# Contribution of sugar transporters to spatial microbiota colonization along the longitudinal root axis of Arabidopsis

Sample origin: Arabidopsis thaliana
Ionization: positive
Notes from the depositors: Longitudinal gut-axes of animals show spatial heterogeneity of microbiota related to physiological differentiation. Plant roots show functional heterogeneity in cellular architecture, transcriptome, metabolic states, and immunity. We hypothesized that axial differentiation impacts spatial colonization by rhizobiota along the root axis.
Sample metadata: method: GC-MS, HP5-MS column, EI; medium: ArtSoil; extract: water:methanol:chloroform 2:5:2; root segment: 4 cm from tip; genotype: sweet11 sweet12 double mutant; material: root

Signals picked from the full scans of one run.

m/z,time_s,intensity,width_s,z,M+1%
163.0,307,2.1e4,1,1,17
176.1,308,7.1e4,1,1,18
146.1,308,4.9e4,1,-,-
171.1,309,5.3e5,1,1,18
186.1,309,3.5e4,1,1,18
155.0,309,1.9e4,2,1,21
64.0,309,1.5e4,1,-,-
133.0,309,1.2e4,2,-,-
100.0,309,1.1e4,2,-,-
151.0,309,2.1e5,1,1,16
258.0,309,5.0e4,1,1,19
204.1,309,4.6e4,1,1,19
131.0,309,4.5e4,2,-,-
110.0,309,3.8e4,2,1,13
66.0,309,3.0e4,2,-,-
135.0,309,2.1e4,2,-,-
192.0,309,1.7e4,1,1,23
162.0,309,1.4e4,1,-,-
166.0,309,1.3e4,1,1,13
138.0,309,1.3e4,1,-,-
137.0,309,1.2e4,1,-,-
94.6,309,1.2e4,1,-,-
117.0,316,1.4e4,2,-,-
191.0,316,2.4e4,1,1,19
133.0,316,1.3e4,2,-,-
159.0,319,1.4e4,1,1,18
184.0,320,2.3e5,1,1,12
134.0,320,1.9e5,2,1,10
214.0,320,1.2e5,1,1,12
229.1,320,4.5e4,1,1,14
103.1,320,4.0e4,1,-,-
143.0,320,3.1e4,1,1,10
140.0,320,2.2e4,1,1,8
120.0,320,1.6e4,1,1,14
73.1,322,4.1e5,2,1,10
108.0,322,4.9e4,1,1,10
89.0,322,4.8e4,1,-,-
88.1,322,3.3e4,1,-,-
80.0,322,3.0e4,1,-,-
81.0,322,1.9e4,1,1,6
104.1,322,1.3e4,2,-,-
200.1,322,4.0e5,1,1,13
199.0,322,3.6e4,1,-,-
157.0,322,1.7e4,1,1,8
119.1,322,1.5e4,1,-,-
177.1,322,1.3e4,1,1,12
123.0,322,1.3e4,1,-,-
216.0,322,1.2e4,1,1,19
66.0,323,2.1e4,2,-,-
191.1,323,4.5e4,1,1,18
103.0,323,3.1e4,1,-,-
281.0,324,9.8e4,1,1,30
265.0,324,1.3e4,1,1,24
133.0,324,1.3e4,3,-,-
221.1,324,9.5e4,1,1,23
263.1,324,2.4e4,1,1,25
205.0,324,1.1e4,1,1,23
132.0,328,2.4e4,1,-,-
113.0,334,3.9e4,1,1,11
281.0,338,3.7e4,1,1,27
104.1,340,1.2e4,1,-,-
89.0,340,1.1e4,1,-,-
102.1,351,2.3e4,5,-,-
175.1,351,1.6e4,2,1,14
131.0,352,5.6e4,2,1,13
152.0,356,1.9e5,1,1,13
166.1,356,2.8e4,1,-,-
167.0,356,2.3e4,1,1,17
207.0,358,2.2e5,1,1,20
295.1,358,6.5e4,1,1,31
191.0,358,1.2e4,2,1,19
207.0,370,3.9e5,1,1,21
73.1,370,1.7e5,2,1,9
295.1,370,1.1e5,1,1,31
191.0,370,2.1e4,1,1,21
279.0,370,1.4e4,1,1,30
199.0,370,5.7e4,1,1,12
184.0,370,4.7e4,2,1,13
110.0,370,1.9e4,2,1,6
117.1,373,1.2e5,1,1,13
190.1,373,3.8e4,1,-,-
191.1,373,3.6e4,1,1,23
66.1,373,1.5e4,2,-,-
133.0,373,1.3e4,2,-,-
219.1,373,1.2e4,1,1,22
173.1,379,2.3e4,1,1,15
177.0,382,1.1e4,1,1,21
201.1,387,1.2e4,1,1,16
72.1,390,2.5e4,2,-,-
154.0,394,1.2e4,2,1,16
83.1,397,1.7e4,1,1,14
117.0,397,1.1e4,1,-,-
201.1,397,5.7e4,1,1,16
159.1,397,1.1e4,1,-,-
145.0,397,1.1e4,1,-,-
244.0,400,1.1e4,1,1,17
103.1,400,1.3e4,2,1,13
187.1,401,1.6e4,1,1,18
116.1,401,1.3e5,1,1,12
102.1,412,3.4e4,1,-,-
169.1,413,4.4e4,1,1,12
154.1,413,3.9e4,2,-,-
97.1,413,3.7e4,1,1,12
83.1,413,3.6e4,1,1,10
87.1,413,1.9e4,1,-,-
139.1,413,1.6e4,2,-,-
82.1,413,1.6e4,1,-,-
126.1,413,1.5e4,2,-,-
96.1,413,1.3e4,1,-,-
124.1,413,1.2e4,1,1,14
122.1,413,1.1e4,1,-,-
281.0,415,2.2e4,2,1,30
83.1,416,4.0e4,1,-,-
139.1,416,1.6e4,1,-,-
126.0,416,1.5e4,2,-,-
169.1,417,4.3e4,1,1,12
154.1,417,3.9e4,1,1,11
97.1,417,3.5e4,1,1,14
87.1,417,2.0e4,1,-,-
82.1,417,1.3e4,1,-,-
96.1,417,1.3e4,1,-,-
124.1,417,1.1e4,1,1,12
251.1,419,1.1e4,2,-,-
84.1,419,6.6e4,2,1,7
265.1,419,5.3e4,2,1,17
226.1,419,3.6e4,1,1,18
183.1,419,3.4e4,2,-,-
142.1,419,1.9e4,2,-,-
211.1,420,1.8e4,1,-,-
152.0,424,6.5e4,2,1,14
167.1,424,2.4e4,1,1,15
147.1,428,2.7e6,2,1,17
73.1,428,1.5e6,2,1,10
133.0,428,9.2e5,2,1,16
220.1,428,7.1e5,1,1,18
235.1,428,6.9e5,1,1,20
146.1,428,3.8e5,1,-,-
160.0,428,2.4e5,1,1,15
86.0,428,2.1e5,2,1,13
72.0,428,1.8e5,2,-,-
100.0,428,1.7e5,2,1,13
131.0,428,1.6e5,2,-,-
89.0,428,1.5e5,2,1,10
103.0,428,1.3e5,2,1,13
205.1,428,1.2e5,1,1,19
190.1,428,1.1e5,2,1,20
174.0,428,7.9e4,1,-,-
117.0,428,5.7e4,2,-,-
132.0,428,5.6e4,2,-,-
119.0,428,5.2e4,2,1,14
163.0,428,4.7e4,2,1,21
70.0,428,4.0e4,2,-,-
130.0,428,3.5e4,2,-,-
115.0,428,2.6e4,2,-,-
118.0,428,2.2e4,2,-,-
116.0,428,2.0e4,2,-,-
175.0,428,1.9e4,2,-,-
144.0,428,1.6e4,1,-,-
61.0,428,1.5e4,2,1,7
71.1,428,1.4e4,2,-,-
176.0,428,1.1e4,1,-,-
188.0,428,1.1e4,2,-,-
66.0,428,2.5e4,2,-,-
155.0,429,3.1e4,1,1,17
355.1,429,2.6e4,1,1,38
267.0,429,2.1e4,1,1,25
142.0,430,1.3e4,2,-,-
71.1,432,1.2e4,1,-,-
86.1,436,5.5e4,1,1,7
187.1,443,1.6e4,1,1,16
180.1,448,3.2e4,1,1,14
70.1,451,1.7e4,2,1,11
73.1,451,7.3e4,2,1,11
86.1,451,3.3e4,2,1,10
207.0,451,1.9e4,2,1,22
265.0,451,1.9e4,1,1,27
281.0,451,1.7e5,1,1,29
369.1,451,6.6e4,1,1,38
241.0,454,6.1e4,1,1,18
132.1,461,4.7e5,1,1,12
73.1,461,3.0e5,1,1,11
89.0,461,6.1e4,1,1,10
102.1,461,2.5e4,1,-,-
103.1,461,1.4e4,2,-,-
176.1,461,1.3e4,1,1,22
211.0,461,1.7e4,1,1,15
131.0,472,1.2e4,2,-,-
228.1,475,2.3e5,1,1,14
73.1,475,1.6e5,2,1,9
184.0,475,1.1e5,1,1,11
134.0,475,7.1e4,2,1,12
110.0,475,5.6e4,1,1,5
77.0,475,4.3e4,2,-,-
285.1,475,1.2e4,1,1,16
281.0,478,3.6e4,1,1,31
369.1,478,1.2e4,1,1,40
144.1,480,1.6e5,1,1,13
218.1,480,3.6e4,1,1,25
281.0,490,1.2e5,1,1,28
73.1,490,5.5e4,2,-,-
369.1,490,4.3e4,1,1,37
207.0,490,1.8e4,2,1,23
265.0,490,1.2e4,2,1,29
147.1,490,1.9e5,2,1,17
189.1,490,4.4e4,2,1,18
99.0,490,1.2e4,2,-,-
171.1,491,5.6e4,2,1,17
73.1,497,8.1e4,2,1,10
117.1,497,3.9e4,1,1,14
116.0,497,1.9e4,1,-,-
180.0,497,1.1e4,1,1,18
131.1,497,5.9e4,2,1,13
135.0,499,2.3e4,1,1,17
179.0,499,4.6e4,1,1,16
105.0,499,2.4e4,1,-,-
175.1,505,4.6e4,2,1,15
132.0,507,1.3e4,2,-,-
116.0,507,1.1e4,2,-,-
201.1,508,3.0e4,1,1,17
117.0,508,1.8e4,2,1,14
131.1,510,2.4e4,2,-,-
84.1,511,3.3e4,1,1,9
174.1,514,1.8e5,1,1,19
73.1,514,4.7e4,2,1,12
100.0,514,2.0e4,2,1,12
86.0,514,1.6e4,2,-,-
158.1,517,7.9e4,1,1,14
85.1,519,1.3e4,2,-,-
71.1,519,1.5e4,2,-,-
218.1,519,2.8e4,1,-,-
87.0,519,1.6e4,2,-,-
204.1,519,1.3e4,2,-,-
73.1,519,1.4e6,2,1,9
147.1,519,4.1e5,2,1,17
205.1,519,1.7e5,2,1,23
135.0,519,1.5e5,1,1,13
131.0,519,1.1e5,2,-,-
117.0,519,6.8e4,2,1,15
103.0,519,5.5e4,2,-,-
119.0,519,5.4e4,1,-,-
177.0,519,4.6e4,1,-,-
121.0,519,3.7e4,1,1,12
77.0,519,3.6e4,3,-,-
105.0,519,2.5e4,2,-,-
197.0,519,1.5e4,1,1,18
116.0,519,1.1e4,2,-,-
89.0,519,1.1e4,2,-,-
299.1,520,8.4e6,2,-,-
300.1,520,2.9e6,2,-,-
314.1,520,2.3e6,2,1,26
301.1,520,1.7e6,1,1,17
283.0,520,6.8e5,2,1,24
207.0,520,5.6e5,1,1,20
133.0,520,4.0e5,1,1,17
193.0,520,3.8e5,2,1,18
191.0,520,3.0e5,2,1,21
211.0,520,2.6e5,2,1,15
225.0,520,2.6e5,2,1,18
189.0,520,9.4e4,2,1,23
227.0,520,8.3e4,2,1,16
151.0,520,8.3e4,2,1,11
269.0,520,8.2e4,2,1,24
221.1,520,7.3e4,2,1,25
115.0,520,5.5e4,2,-,-
181.0,520,5.2e4,2,1,13
179.0,520,4.4e4,1,1,22
164.9,520,3.7e4,1,1,18
253.0,520,3.5e4,2,1,23
267.0,520,3.4e4,2,1,27
255.0,520,2.8e4,2,1,21
132.1,520,2.3e4,2,-,-
163.0,520,2.0e4,1,-,-
167.0,520,1.9e4,2,1,15
61.0,520,1.4e4,2,1,10
178.0,520,1.4e4,1,-,-
107.0,520,1.3e4,2,1,13
239.0,520,1.2e4,2,1,22
145.0,520,1.2e4,1,-,-
181.0,525,1.3e4,2,1,13
183.0,528,1.1e4,2,-,-
158.1,532,5.5e4,1,1,14
117.0,532,1.1e4,2,-,-
218.1,532,1.2e4,1,-,-
142.1,535,2.1e4,1,1,18
174.1,541,5.5e4,1,1,20
248.1,541,1.2e4,2,-,-
73.1,542,3.5e4,3,-,-
149.0,542,1.2e4,2,1,11
247.1,542,1.3e4,1,-,-
429.1,546,1.9e4,1,1,39
341.0,546,3.6e4,1,1,34
131.0,549,1.1e4,2,-,-
184.0,560,1.2e4,2,1,16
221.1,567,1.4e4,1,1,25
215.1,571,3.7e4,1,1,18
69.1,571,1.2e5,1,-,-
72.1,571,5.1e4,1,-,-
73.1,571,4.8e4,2,1,9
83.1,571,3.4e4,1,-,-
87.1,571,3.1e4,1,1,10
70.1,571,1.6e4,1,-,-
82.1,571,1.3e4,1,-,-
145.1,571,4.1e5,1,1,10
115.1,571,4.1e5,1,1,8
97.1,571,3.7e5,1,1,9
127.1,571,2.2e5,1,-,-
129.1,571,1.6e5,1,1,12
111.1,571,8.7e4,1,1,10
128.1,571,8.0e4,1,-,-
109.1,571,7.6e4,1,-,-
71.1,571,4.7e4,1,-,-
201.2,571,2.9e4,1,1,15
114.1,571,2.6e4,1,-,-
84.1,571,2.5e4,1,-,-
85.1,571,2.5e4,1,-,-
95.1,571,1.7e4,1,-,-
110.1,571,1.7e4,1,-,-
96.1,571,1.6e4,1,-,-
149.0,576,1.6e4,2,1,18
193.0,576,1.5e4,1,1,17
204.1,576,3.9e5,1,1,20
218.1,576,2.3e5,1,1,20
73.1,576,1.4e5,2,1,9
100.1,576,4.3e4,1,-,-
189.0,576,1.5e4,1,-,-
133.0,576,1.4e4,2,-,-
116.0,576,1.4e4,2,-,-
188.1,576,3.8e4,1,-,-
278.1,576,2.8e4,1,1,27
306.1,576,1.8e4,1,1,25
216.0,576,1.3e4,1,-,-
156.1,579,5.6e4,1,1,15
141.1,583,1.9e4,1,1,17
201.1,590,2.5e4,1,1,19
145.1,590,1.1e4,2,-,-
218.1,594,1.7e5,1,-,-
219.1,594,1.6e5,1,1,25
73.1,594,1.3e5,2,1,10
117.1,594,8.5e4,2,1,11
291.1,594,6.5e4,1,-,-
292.1,594,4.0e4,1,-,-
101.1,594,3.7e4,2,-,-
129.1,594,1.9e4,2,-,-
100.1,594,1.8e4,2,-,-
293.1,594,1.5e4,2,-,-
203.1,594,1.4e4,2,-,-
202.1,594,1.3e4,2,-,-
131.0,594,1.3e4,2,-,-
130.0,594,1.3e4,2,-,-
320.1,594,1.2e4,1,1,31
133.0,594,1.2e4,2,-,-
128.1,594,2.3e4,2,-,-
71.1,595,2.7e4,2,-,-
85.1,595,2.2e4,2,-,-
73.1,599,4.4e4,2,-,-
221.1,600,5.8e4,2,1,23
281.0,600,2.0e4,2,1,32
267.0,600,1.2e4,2,1,28
355.1,600,1.2e4,2,-,-
201.1,602,3.0e4,2,1,19
145.1,602,1.2e4,2,-,-
72.1,602,1.1e4,1,-,-
220.1,604,1.2e4,2,1,23
73.1,613,3.0e4,2,-,-
160.1,613,2.5e4,2,1,15
130.0,613,1.2e4,2,-,-
218.1,624,1.6e4,2,1,22
243.1,628,1.5e4,2,1,19
155.1,647,2.4e4,2,1,15
211.0,647,1.5e4,1,1,14
281.0,654,1.9e4,2,1,28
245.0,655,2.3e4,2,1,21
147.1,656,1.3e5,2,1,15
73.1,656,9.6e4,2,1,10
233.1,656,4.8e4,2,1,21
189.1,656,2.0e4,2,-,-
190.1,656,1.6e4,2,-,-
133.0,656,1.4e4,2,-,-
191.1,656,1.3e4,2,-,-
335.1,656,1.1e4,2,1,24
174.1,661,1.6e4,2,1,19
116.1,662,1.9e4,2,-,-
73.1,662,4.4e4,2,1,11
117.1,662,3.1e4,2,1,15
97.1,667,7.9e4,2,1,8
216.1,667,6.1e4,2,1,22
143.0,667,5.0e4,2,1,14
125.1,667,2.2e4,2,-,-
111.1,667,2.1e4,2,1,11
159.1,667,1.6e5,2,1,16
73.1,667,9.4e4,2,1,11
155.1,667,8.7e4,2,1,13
83.1,667,8.6e4,2,1,7
75.0,667,6.5e4,2,1,8
245.1,667,5.3e4,2,1,25
215.1,667,4.8e4,2,-,-
69.0,667,3.6e4,2,-,-
117.0,667,3.4e4,2,1,11
139.1,667,3.4e4,2,1,11
231.1,667,2.3e4,2,1,17
